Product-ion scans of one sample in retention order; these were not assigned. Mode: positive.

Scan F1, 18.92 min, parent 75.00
72.0807:9 72.0438:4 70.0652:11 69.0449:23 61.0290:5 60.0827:10 60.0478:9 59.0489:100 58.0654:5 56.0531:6 53.0392:13 53.0021:10

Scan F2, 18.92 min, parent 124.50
122.0990:14 121.0297:19 120.0782:13 119.0871:12 118.0871:100 114.0926:10 109.0712:7 108.0820:12 107.0762:8 93.0554:10 91.0541:16 73.0654:39 72.0820:23 69.0696:7 65.0381:17 59.0719:14 59.0497:38 58.0648:41

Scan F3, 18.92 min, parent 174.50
163.1198:22 163.0419:22 162.1121:31 158.1540:100 158.0933:26 156.0832:19 149.0232:71 135.1027:21 135.0439:45 133.0992:17 107.0483:17 105.0698:19 105.0305:28 93.0682:17 91.0531:27 77.0380:39 73.0622:26 57.0697:29

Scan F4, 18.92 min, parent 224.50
220.1815:38 219.1734:20 217.1080:20 214.0893:17 207.1719:27 205.1572:99 195.1340:19 188.0699:17 177.0562:18 161.0995:16 159.0667:32 155.0677:16 149.0230:100 133.0964:18 129.0706:20 121.0287:16 93.0705:22 73.0654:19

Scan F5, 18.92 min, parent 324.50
313.2390:21 309.2505:10 307.2535:9 305.3052:12 304.2987:29 301.1427:9 295.2215:9 241.2751:18 240.2711:100 164.0799:8 163.0764:36 147.0813:32 119.0887:9 113.0605:13 112.8937:12 105.0334:11 91.0553:71 58.0658:22

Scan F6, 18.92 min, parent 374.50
365.2771:16 365.1378:23 363.2545:16 355.0725:16 353.2488:21 351.1992:17 347.2602:21 335.2553:13 329.2504:21 323.2610:14 305.2490:14 299.1656:59 267.0020:11 199.0724:41 164.0792:13 163.0760:100 149.0243:48 105.0313:11

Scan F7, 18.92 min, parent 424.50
421.2347:52 419.3179:27 414.3053:27 409.2899:31 408.2835:36 407.2783:89 403.3105:35 403.2256:28 400.3450:52 400.2553:28 399.2460:59 391.2935:29 390.2722:35 389.2701:100 377.3040:31 371.2601:69 353.2493:30 249.1858:32

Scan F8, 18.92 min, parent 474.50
467.2625:100 465.3511:30 465.2515:53 463.3376:43 461.3175:40 459.3079:28 457.2799:36 447.3432:29 445.3311:29 445.1166:53 429.0875:30 419.3185:31 417.3059:34 371.2045:59 369.1916:41 341.0196:50 297.1327:42 241.0707:52

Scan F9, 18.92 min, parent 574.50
572.3404:36 571.3416:100 570.3177:34 569.4256:40 569.3231:48 565.3447:41 564.3433:51 563.3357:55 562.3234:45 561.3034:77 559.3896:53 559.3049:35 557.3778:31 557.2648:33 555.3542:39 553.3087:34 551.3939:42 517.3903:40

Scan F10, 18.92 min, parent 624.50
621.4014:24 620.4131:41 619.3790:69 616.1859:23 613.3467:14 613.1873:20 612.4126:16 612.1828:50 611.1884:59 610.1892:100 609.3796:19 607.3762:14 605.3545:14 603.4177:14 357.0666:18 356.0717:23 355.0727:50 221.0850:16

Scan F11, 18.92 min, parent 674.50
669.4174:30 665.4510:44 665.3926:36 664.4490:100 663.4097:35 662.4189:30 661.4190:37 660.4237:45 657.3298:30 655.3250:35 654.4485:56 654.2810:30 653.4126:49 652.4155:39 429.0873:52 355.0687:33 341.0233:39 227.1986:38

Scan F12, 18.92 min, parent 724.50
720.4032:40 719.3985:100 717.5115:46 717.3973:47 716.5080:64 713.3580:31 709.4417:81 708.4631:51 708.3376:26 707.4265:30 707.1353:27 706.3359:37 705.4336:31 705.3679:33 705.1653:28 703.4316:63 701.3964:48 700.8798:28

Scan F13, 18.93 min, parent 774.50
772.4417:29 771.4249:31 770.4934:31 765.5283:31 764.4385:29 763.4184:55 762.5387:38 761.4709:25 760.2077:51 759.2189:100 758.4281:34 758.2157:56 757.4426:26 756.5334:31 755.2824:27 753.4922:64 752.4867:43 281.0502:25

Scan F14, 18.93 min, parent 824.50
821.5017:73 820.3839:46 819.4681:84 817.4095:42 814.3768:58 813.5012:63 813.3532:51 811.6013:49 811.4776:79 810.5009:56 810.3690:39 809.4793:67 808.4747:70 807.5470:67 807.4497:100 803.4645:51 802.3784:41 437.2056:38

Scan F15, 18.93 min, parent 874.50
872.5788:36 872.4809:47 869.5532:35 867.5772:40 864.6254:53 863.6597:80 862.5965:100 861.4908:42 861.3903:36 858.4866:48 856.5209:75 855.5536:64 852.4642:46 851.4620:55 734.3727:37 662.4276:47 602.4827:41 421.2413:55

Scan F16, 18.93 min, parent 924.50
922.6027:100 922.0112:52 921.5073:33 915.5682:41 912.4734:35 910.2522:38 909.2554:35 908.6559:35 908.2643:35 907.2488:60 906.3176:41 904.6300:41 901.5496:36 824.2565:58 812.2952:45 810.3015:40 808.2858:37 750.3408:52

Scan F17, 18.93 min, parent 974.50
972.6413:36 971.4877:100 969.5837:64 968.5583:71 966.5227:65 965.3920:43 963.6683:50 963.5517:46 959.5430:50 958.1574:61 957.6497:43 956.1648:64 955.4615:54 951.4907:64 902.2024:62 730.3304:56 692.4073:48 676.3738:36

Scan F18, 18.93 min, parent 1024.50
1022.8049:82 1020.5706:96 1017.5730:64 1017.5259:90 1015.4614:100 1013.5431:90 1011.6422:68 1011.4824:72 1010.8338:68 1010.5779:72 1008.0922:72 1007.5717:59 1005.2201:68 1004.5771:81 1003.7928:54 1003.3233:90 985.4293:80 974.1437:71

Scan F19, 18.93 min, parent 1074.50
1072.5098:86 1071.5060:90 1070.8353:79 1070.6195:36 1068.6334:36 1068.4857:50 1067.4012:57 1065.5242:36 1062.6155:47 1061.6554:65 1060.1420:43 1058.6183:43 1058.1075:50 1055.4523:90 1052.6963:43 1052.5739:96 1051.6464:100 980.1254:48

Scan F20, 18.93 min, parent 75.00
72.0825:5 72.0481:4 69.0455:17 61.0330:9 60.0809:7 60.0497:10 59.0503:100 58.8684:9 58.0670:4 56.0523:6 53.0035:11

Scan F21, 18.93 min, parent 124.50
122.0954:15 121.0300:13 119.0847:9 118.0879:100 115.0568:10 114.0944:17 109.0112:14 108.0826:10 93.0588:7 91.0544:8 73.0662:13 72.0811:16 70.0663:8 65.0395:15 59.0730:15 59.0502:23 58.0667:42 55.0554:8

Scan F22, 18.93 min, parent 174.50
164.1312:17 163.1228:19 163.0385:15 162.1138:25 159.1583:15 159.0698:15 158.1548:100 158.0977:22 149.0234:64 141.0638:15 135.1035:33 135.0450:46 121.0280:17 120.0821:15 107.0811:14 105.0717:15 77.0387:16 73.0657:15

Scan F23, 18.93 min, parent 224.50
222.1107:15 220.1800:37 219.1734:22 217.1059:19 207.1698:38 206.1596:19 205.1571:100 189.1249:18 177.0528:15 165.0530:15 159.0642:27 150.0261:18 149.0209:89 140.9980:15 129.0664:17 95.0846:15 93.0693:15 91.0526:15

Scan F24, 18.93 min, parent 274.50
270.2950:6 256.2971:10 205.0838:6 185.1149:6 150.0250:11 149.0217:100 129.0524:8

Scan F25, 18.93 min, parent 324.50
318.2233:9 317.1130:7 315.2439:7 313.2359:19 305.2462:10 304.2992:33 301.1417:10 281.2117:8 279.2313:8 241.2728:22 240.2692:100 163.0748:24 147.0800:23 133.0933:7 112.8941:11 98.9853:8 91.0545:56 58.0655:14

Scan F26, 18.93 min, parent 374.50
371.2445:20 371.1103:15 369.2172:16 365.2848:13 365.1388:28 355.0676:14 353.2504:22 351.1967:32 347.2574:17 341.2617:13 329.2531:17 319.2700:15 299.1647:63 199.0724:40 164.0775:15 163.0763:100 149.0236:46 105.0331:14

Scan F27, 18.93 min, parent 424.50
421.2333:49 419.3172:24 417.3123:23 416.2736:23 409.2974:26 408.2911:31 407.2796:100 403.2261:20 400.3428:41 400.2575:25 399.2481:69 391.2856:24 390.2736:25 389.2717:95 383.2964:22 371.2577:39 353.2505:31 249.1852:28

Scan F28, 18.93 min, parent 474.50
467.2621:100 465.2512:91 463.3399:50 461.3281:54 459.3106:37 457.2942:47 446.1190:43 445.3369:58 445.1212:87 429.0894:54 419.3169:50 417.2986:47 371.2081:66 369.1925:39 341.0182:73 297.1352:50 241.0725:62 221.0449:38

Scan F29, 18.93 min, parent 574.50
571.3425:100 570.4501:46 569.4298:46 569.3206:72 567.3532:32 565.3505:50 563.3413:74 562.3236:51 561.3243:93 560.4088:34 560.3189:40 558.3882:42 555.3575:34 553.4006:39 553.3220:50 551.3486:64 535.3981:68 157.1219:38

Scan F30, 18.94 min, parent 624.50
621.3734:25 620.4304:14 620.3831:26 619.3800:93 616.1755:19 613.1742:25 612.1803:44 611.4130:13 611.1843:70 610.1786:100 609.3777:15 606.3456:16 605.3323:13 357.0706:15 356.0696:28 355.0674:64 281.0511:19 221.0841:16

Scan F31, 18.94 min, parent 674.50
674.4930:43 665.4735:61 665.3930:70 665.3010:47 664.4619:100 663.4543:51 662.4201:65 659.3901:72 657.3825:54 656.4335:44 654.4432:59 652.4427:63 651.4020:49 430.0974:47 429.0931:61 355.0706:48 341.0239:55 227.2039:49

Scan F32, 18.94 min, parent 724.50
722.4405:31 721.4153:46 720.4279:58 719.4398:32 718.5335:34 716.4309:60 715.3419:46 712.4326:37 710.4742:52 709.4825:30 708.4856:100 707.2906:54 705.4127:33 704.4976:50 703.5365:44 703.4220:34 701.3873:52 227.1980:40

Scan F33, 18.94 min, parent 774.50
770.5298:36 768.4542:30 765.3761:45 764.4329:30 763.4274:100 761.5515:36 760.2269:67 759.3885:34 759.2106:52 758.5562:32 758.2237:77 755.2976:30 754.4532:50 754.3586:38 753.4551:36 752.5240:33 751.4605:30 503.1068:30

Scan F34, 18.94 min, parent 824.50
822.5302:44 820.5187:29 819.5046:53 817.4344:37 816.4858:32 815.5032:29 815.3685:40 814.3751:31 813.3826:100 812.4912:40 811.4781:35 810.5132:61 809.5076:32 807.4468:90 804.4543:29 803.4304:29 521.2116:31 355.0716:32

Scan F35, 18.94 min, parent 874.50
872.5339:38 871.5516:36 868.4960:45 866.5455:33 865.5093:65 863.6279:67 862.6414:42 861.5640:100 861.3817:51 858.5757:35 858.4373:35 857.4862:53 856.9772:53 855.5051:51 855.0601:40 852.4692:47 622.4494:40 544.5272:35

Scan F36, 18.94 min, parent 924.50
922.6525:52 922.5728:52 922.0140:100 921.5565:56 920.6178:39 919.5354:52 915.5402:93 913.5081:80 912.4612:56 909.6341:34 907.5099:43 907.2812:52 904.9916:69 900.5289:72 866.2507:53 694.3886:51 690.3762:41 674.3801:33

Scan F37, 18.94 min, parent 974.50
971.4433:37 970.5807:35 968.5931:42 965.5082:51 963.5627:33 961.5072:40 960.6541:35 960.4840:32 960.1646:100 959.5533:81 958.1638:61 957.5663:42 955.3989:37 954.7641:44 954.5512:46 951.4449:46 951.0267:37 918.2027:41

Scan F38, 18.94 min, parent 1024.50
1019.3644:50 1018.1204:50 1016.5438:50 1015.5175:72 1011.3707:47 1008.4551:90 1006.5375:50 1005.5735:64 1005.1053:57 1004.6378:50 1003.5242:61 1001.5400:100 984.5425:50 976.1121:63 958.1608:49 942.2454:52 940.1957:45 928.2695:48

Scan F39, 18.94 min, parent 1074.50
1072.5012:51 1071.5580:51 1071.4963:51 1070.5684:67 1067.6915:67 1067.5958:59 1066.5244:58 1064.2795:63 1060.8315:50 1058.6692:80 1056.7053:67 1054.6218:50 1052.6185:91 1051.6024:100 1050.6270:50 958.1909:48 944.1624:59 521.1826:47

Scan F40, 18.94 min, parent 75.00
73.0663:5 69.0459:16 65.0392:4 61.0314:8 60.0541:11 59.0512:100 58.0656:5 53.0400:6 53.0035:7 51.0224:6

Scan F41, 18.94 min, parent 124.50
122.0974:19 121.0294:20 120.0833:9 118.0867:100 117.0634:13 114.0899:19 108.0830:9 93.0590:9 91.0549:10 77.0395:16 73.0657:26 72.0821:15 70.0640:9 65.0390:25 59.0719:17 59.0491:45 58.0658:50 55.0545:9

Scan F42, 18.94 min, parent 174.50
163.1228:16 163.0391:21 162.1128:21 161.0958:15 159.0667:15 158.1534:100 158.0933:21 156.0807:16 149.0238:58 135.1043:26 135.0457:33 133.0686:17 105.0343:15 93.0658:18 91.0525:14 81.0679:14 73.0647:30 59.0495:16

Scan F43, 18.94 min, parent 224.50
222.1131:17 220.1826:49 219.1761:17 217.1070:35 207.1711:19 206.1635:27 205.1604:100 195.1316:14 191.1763:15 177.0569:24 173.0849:14 165.0569:16 159.0638:30 158.0278:14 155.0682:14 149.0225:85 91.0536:16 77.0382:15

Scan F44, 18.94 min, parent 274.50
270.2931:6 259.1933:5 256.3004:9 205.0842:7 185.1148:7 150.0256:11 149.0233:100 129.0540:8

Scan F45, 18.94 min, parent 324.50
317.2218:7 317.1120:8 314.2398:7 313.2378:17 305.3062:8 305.2501:10 304.3000:30 301.1421:9 295.2297:8 279.2311:10 263.2019:7 241.2731:22 240.2690:100 163.0754:21 147.0809:17 112.8962:11 91.0540:52 58.0649:14

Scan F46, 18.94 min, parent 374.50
371.2469:14 367.2159:14 366.1350:14 365.2654:20 365.1370:31 358.2438:16 351.1942:31 335.2649:13 323.2600:17 305.2443:19 299.1596:49 295.2615:14 199.0727:40 163.0741:100 149.0228:55 147.0770:14 129.0551:14 105.0319:14

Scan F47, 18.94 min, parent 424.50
421.2291:42 419.3183:19 409.2935:42 408.2831:30 407.2790:44 403.3078:21 403.2286:26 401.2119:19 400.3414:43 400.2532:21 399.2461:32 391.2901:25 390.2769:32 389.2705:100 377.3055:30 371.2576:38 353.2474:26 249.1868:38

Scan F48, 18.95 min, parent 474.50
467.2645:100 465.2509:71 463.3354:41 461.3240:45 457.2921:43 447.3425:46 445.3199:85 445.1189:73 435.3067:55 430.0865:41 429.3379:49 429.0859:64 417.3011:58 371.2042:47 369.1890:62 342.0181:41 341.0190:98 221.0452:46

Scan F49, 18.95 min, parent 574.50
572.3590:63 571.3358:76 569.3187:67 567.3424:42 565.3485:100 564.3278:49 563.3319:90 562.3220:45 561.3130:63 559.3932:51 557.3522:49 554.3444:36 553.3980:39 553.3211:55 551.3600:40 535.3964:47 517.3906:56 157.1239:33

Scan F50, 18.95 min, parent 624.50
621.3830:18 620.4020:31 619.3797:60 618.4278:16 616.1756:15 614.1804:21 613.3199:14 613.1799:26 612.1729:57 611.1848:72 610.3901:13 610.1786:100 609.3674:27 357.0678:15 356.0656:29 355.0693:68 281.0506:17 221.0833:19

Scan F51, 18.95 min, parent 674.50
672.3409:37 666.2762:35 665.4442:68 664.4603:100 663.4085:70 663.3340:34 662.4476:46 661.4818:32 659.3921:54 657.3382:47 656.3578:33 655.3194:59 652.4598:69 616.1602:35 600.4550:35 429.0870:75 355.0689:32 341.0151:51

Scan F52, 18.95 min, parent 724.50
719.4500:41 719.3809:100 718.5286:71 718.4080:59 717.4290:52 716.5465:48 716.3983:44 715.3467:36 714.4456:52 713.4097:41 710.4075:32 709.4575:69 708.5063:67 707.4509:39 707.0771:62 705.3875:46 703.4066:40 701.3859:46

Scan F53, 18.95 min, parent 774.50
772.5027:38 771.5285:37 767.4314:37 765.3482:43 764.4270:37 763.4276:67 762.2108:49 761.2344:56 759.5410:61 759.2256:58 758.4330:38 758.2322:100 755.4425:38 754.4531:50 753.4833:69 752.5216:77 625.2418:38 184.0743:38

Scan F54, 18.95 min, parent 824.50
821.5975:51 821.4355:38 820.4806:38 818.3003:34 817.4403:47 816.5196:100 814.4113:60 814.3503:36 813.4832:38 813.3670:51 812.6089:34 812.4857:79 811.4771:89 808.4436:42 805.4733:40 803.4894:38 802.3489:55 332.3387:72

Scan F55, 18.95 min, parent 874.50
871.3358:71 866.5909:44 863.6235:48 862.6125:100 861.5215:67 858.4516:52 856.5687:52 856.5082:37 855.5018:87 854.5087:37 851.4738:44 843.5445:37 718.3802:42 680.4090:40 676.4014:40 662.4207:38 660.4282:38 602.4697:50

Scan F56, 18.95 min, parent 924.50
922.6121:51 922.0125:100 920.4854:41 919.5234:54 918.4541:43 916.6371:41 916.4918:46 915.5869:46 910.2561:76 908.5228:66 905.5476:50 903.5160:58 901.5319:43 868.2400:70 826.2563:73 790.2790:42 712.3680:41 694.3771:42

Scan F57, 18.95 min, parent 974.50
965.5513:51 964.6897:34 964.5539:51 963.5172:40 962.5723:51 961.6392:34 960.5009:45 960.1589:34 959.4534:100 956.3868:40 954.6769:51 954.4843:51 953.2143:45 952.6281:45 934.4369:45 922.1565:78 620.4305:41 521.3503:38

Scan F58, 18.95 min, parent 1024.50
1021.5430:78 1018.5394:59 1013.6506:44 1013.4933:37 1013.1921:59 1012.1830:56 1010.7841:96 1010.4698:44 1008.6345:44 1008.4980:59 1007.6032:81 1006.6193:37 1005.7252:100 1005.3809:59 1003.1835:44 1002.5577:96 960.1774:76 912.3024:42

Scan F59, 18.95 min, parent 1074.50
1072.4778:44 1071.5203:100 1070.8593:25 1070.3973:31 1069.8568:25 1067.6638:48 1064.7130:29 1058.3589:56 1056.5959:25 1056.5076:37 1054.4664:25 1052.8064:33 1052.6277:41 1051.5931:97 1050.5944:37 976.1362:54 926.1948:31 912.2128:34

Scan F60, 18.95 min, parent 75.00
72.0788:10 70.0646:15 69.0438:23 67.0526:10 61.0256:6 60.0796:6 60.0464:6 59.0484:100 58.0640:4 53.0375:9 53.0003:19 51.0231:5

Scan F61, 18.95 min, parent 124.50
122.0939:18 121.0302:24 119.0902:9 118.0844:100 114.0882:9 108.0806:14 107.0709:12 106.0637:11 89.0592:9 79.0512:11 77.0368:16 73.0641:36 72.0809:22 67.0530:12 65.0368:25 59.0711:20 59.0479:45 58.0645:43

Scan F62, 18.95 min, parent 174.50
170.0959:20 163.0349:18 162.1083:35 158.1511:100 157.0902:15 149.0209:46 135.0980:20 135.0423:46 133.0629:20 121.0285:15 115.0528:15 105.0664:16 102.0899:14 91.0521:15 77.0370:14 73.0642:16 65.0366:16 59.0476:13

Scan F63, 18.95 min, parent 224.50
220.1799:40 219.1720:32 217.1066:25 207.1657:27 206.1609:22 205.1577:100 195.1286:18 177.1275:28 177.0526:17 165.0595:22 159.0638:29 149.0223:98 145.1015:17 129.0645:20 128.0612:17 115.0499:19 95.0877:17 91.0552:17

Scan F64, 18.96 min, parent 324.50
317.1124:9 313.2351:15 307.2473:8 305.3001:9 305.2489:12 304.3004:32 301.1442:8 295.2228:8 279.2328:14 277.2129:8 241.2703:24 240.2686:100 163.0750:25 147.0803:21 113.0583:11 112.8965:9 91.0541:45 58.0651:14

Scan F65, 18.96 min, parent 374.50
371.3153:17 371.1097:16 365.1399:26 358.2562:15 355.2870:16 355.0690:34 352.2049:16 351.1943:28 347.2663:20 335.2627:15 329.2494:21 305.2506:21 299.1621:59 266.9979:15 199.0745:39 163.0757:100 149.0234:60 105.0308:18

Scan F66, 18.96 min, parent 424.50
421.2244:30 417.2950:28 413.2485:28 409.2791:40 408.2862:29 407.2765:82 404.2905:22 403.3155:24 401.3372:24 400.3394:47 399.2402:27 390.2682:21 389.2681:100 372.2585:21 371.2534:31 353.2469:22 249.1823:35 185.1155:22

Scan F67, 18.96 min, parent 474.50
467.2602:60 465.3317:56 465.2440:72 463.3301:100 461.3229:65 459.3179:60 457.2916:59 445.3287:65 445.1181:89 429.0883:48 419.3113:46 417.2978:70 371.2062:51 369.1887:62 341.0188:80 297.1312:54 241.0693:52 227.1983:43

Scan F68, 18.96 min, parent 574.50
571.3314:100 569.3236:78 567.3386:34 566.3545:30 565.3500:59 564.3514:39 563.3303:83 563.2070:28 561.3104:50 559.3937:34 559.2978:37 555.3228:51 553.4076:41 553.3270:50 550.3623:28 535.3965:33 517.3835:32 157.1202:40

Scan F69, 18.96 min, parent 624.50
621.4272:14 620.3793:26 619.3750:51 617.3608:15 616.1776:13 613.1834:29 612.4114:15 612.1818:36 611.1867:54 610.1790:100 609.4202:16 605.3373:19 603.4062:31 357.0703:11 356.0685:18 355.0687:47 281.0482:15 221.0828:13

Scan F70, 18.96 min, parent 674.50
670.5215:40 669.3889:50 667.3821:39 665.4733:53 665.3931:71 664.4603:98 661.4197:80 659.4007:56 655.3653:40 654.4473:42 653.4100:57 652.4533:100 651.4183:66 616.1732:46 430.0900:52 429.0888:70 341.0250:44 227.2029:39

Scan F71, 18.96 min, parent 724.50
722.3784:57 721.4695:59 721.3914:35 720.3821:73 719.3961:55 717.3613:49 716.4959:49 714.4230:70 712.4435:39 711.4127:59 710.3489:41 708.4910:100 705.5912:59 705.4263:43 701.4077:62 663.3977:41 579.1038:42 437.1961:43

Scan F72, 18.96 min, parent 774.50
772.5453:38 769.4968:38 768.4918:36 767.4451:35 766.4666:92 763.4548:67 761.4000:34 760.4415:83 760.2166:80 759.3724:43 759.2278:99 758.2313:100 757.1465:38 756.4681:45 754.4567:45 753.5938:34 752.5357:41 227.2020:36

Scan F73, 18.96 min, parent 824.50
821.4584:61 819.4944:53 818.5281:34 817.3887:100 815.5010:38 813.5341:30 813.4550:34 813.3591:60 812.4894:41 811.4976:87 811.4127:30 810.5166:53 808.4407:41 807.9769:30 807.4412:45 804.5764:34 800.5993:45 332.3317:53

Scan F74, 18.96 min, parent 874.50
872.3727:27 871.5312:46 870.4766:35 868.4117:42 867.5430:26 863.6368:30 862.5191:29 857.5296:30 856.5364:45 856.4812:100 855.5054:85 854.4413:27 853.5010:30 851.4754:33 722.3682:33 720.3738:29 682.4189:28 678.4052:28

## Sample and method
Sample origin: Homo sapiens
MS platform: TripleTOF 5600+
Sample: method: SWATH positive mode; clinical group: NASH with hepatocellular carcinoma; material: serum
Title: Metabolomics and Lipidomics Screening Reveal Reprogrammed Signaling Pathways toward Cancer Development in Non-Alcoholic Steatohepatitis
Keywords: NASH, HCC, Cancer, Metabolomics
